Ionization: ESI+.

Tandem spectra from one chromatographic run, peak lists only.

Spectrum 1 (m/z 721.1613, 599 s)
171.9777 7
190.8953 10
217.1048 7
271.0368 6
292.0609 8
297.2626 7
321.2171 12
383.1461 6
383.2031 7
383.2551 7
391.2453 6
409.3903 8
413.2204 11
482.4347 7
552.3476 6
555.3209 8
634.2717 9
718.5033 33
718.7234 7
719.0031 31
719.5046 15
721.1558 100

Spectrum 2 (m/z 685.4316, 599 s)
117.0933 11
123.0318 7
124.0882 9
190.8996 14
206.1365 7
229.8026 8
230.1266 12
233.1675 8
423.7815 8
472.3428 7
504.2023 7
513.2338 7
604.8289 9
681.0142 8
681.5286 15
682.0208 10
682.5086 16
682.5776 8
683.3513 10
683.5178 8
683.7413 8
685.4315 100

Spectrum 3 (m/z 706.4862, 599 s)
81.0327 9
101.0908 10
165.1195 9
273.1804 9
283.1495 9
288.6862 12
306.2150 11
317.1322 9
328.8846 10
390.3082 14
431.2899 11
443.7500 9
576.8664 10
667.1173 10
703.0189 11
703.2755 9
703.4935 25
703.6421 11
703.8700 10
704.0134 12
704.6934 12
706.4883 100

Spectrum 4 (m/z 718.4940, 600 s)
87.0425 18
166.1284 28
217.0902 18
248.8382 18
293.1962 21
299.1896 18
311.2932 27
350.2148 23
383.1436 22
443.3813 20
495.2617 33
496.2730 28
518.3680 18
605.9041 18
607.3871 28
663.4529 23
714.6098 21
715.4500 26
715.6086 20
716.1625 21
716.5285 34
718.5037 100

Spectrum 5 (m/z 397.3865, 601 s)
97.0675 33
117.9603 29
123.1177 24
125.9623 36
130.0984 59
131.0976 40
147.1173 49
148.9599 28
176.1582 31
180.9843 25
197.0772 26
199.1154 26
223.9322 25
238.8967 24
249.1155 24
293.1341 25
310.3234 36
367.9950 30
395.2653 25
395.3041 38
395.3668 32
397.3815 100

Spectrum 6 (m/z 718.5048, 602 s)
197.0771 11
223.8094 9
237.1091 9
243.1206 8
266.1734 9
345.9001 11
383.1379 16
403.2424 12
415.9294 9
439.2078 11
496.2861 10
551.3365 21
553.3161 9
607.3875 10
663.4507 39
664.4413 10
689.0886 11
714.9954 16
715.5894 16
716.0209 9
716.4492 10
718.4988 100

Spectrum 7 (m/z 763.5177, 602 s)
80.9489 10
98.0712 12
101.0721 100
151.0376 9
240.0900 10
281.8543 14
381.2001 11
390.3328 11
393.2943 10
398.2664 10
453.2867 10
483.3118 10
486.3478 9
551.3224 13
705.7135 11
706.1477 11
721.8946 14
722.1772 13
740.5094 9
760.1680 10
760.5834 10
761.1978 9

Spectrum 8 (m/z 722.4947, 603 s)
327.0735 5
383.1440 11
439.2051 7
440.2101 3
495.2649 12
551.3310 20
552.3412 4
607.3942 11
608.3888 6
663.4485 12
664.4578 10
665.4468 3
685.4367 100
685.5263 2
686.4410 27
687.4575 2
696.9867 3
719.0052 7
719.5125 6
720.0170 3
720.6055 3
720.8187 11

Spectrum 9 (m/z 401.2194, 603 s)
115.9654 7
119.9535 5
177.9790 4
195.0074 4
218.0347 4
235.0239 3
235.9940 3
262.0483 8
266.9271 4
278.0829 5
299.9776 4
305.9609 3
331.1678 4
344.6793 3
352.6743 23
353.1765 10
353.6799 8
354.1785 7
354.9465 3
378.0036 3
399.2314 5
399.3083 100

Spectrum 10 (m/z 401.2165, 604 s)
115.9634 7
148.9591 4
182.0893 4
191.1446 5
222.0145 5
225.9193 5
243.0143 4
246.9386 4
254.0008 4
282.0684 4
310.1225 4
328.0307 4
352.6779 33
353.1704 9
353.6752 12
354.1777 8
360.1757 4
360.6933 4
374.6720 5
389.7049 4
399.2004 4
399.3110 100

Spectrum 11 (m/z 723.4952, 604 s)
327.0814 5
383.1399 5
439.2063 10
495.2660 11
551.3282 11
552.3325 5
607.3931 7
608.4058 3
663.4550 18
664.4590 5
665.4533 3
685.4363 100
686.4371 35
687.4391 8
721.1625 3
721.8286 3

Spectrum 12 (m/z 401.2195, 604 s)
115.9626 10
117.9586 16
118.9587 4
149.9888 5
269.9378 5
345.1692 5
345.6618 4
352.6797 82
353.1786 15
353.6782 25
354.1799 14
354.6767 5
357.9942 8
360.1915 8
367.9912 13
377.9969 20
379.0022 13
380.6974 4
389.7111 10
390.2021 4
399.2190 4
399.3105 100
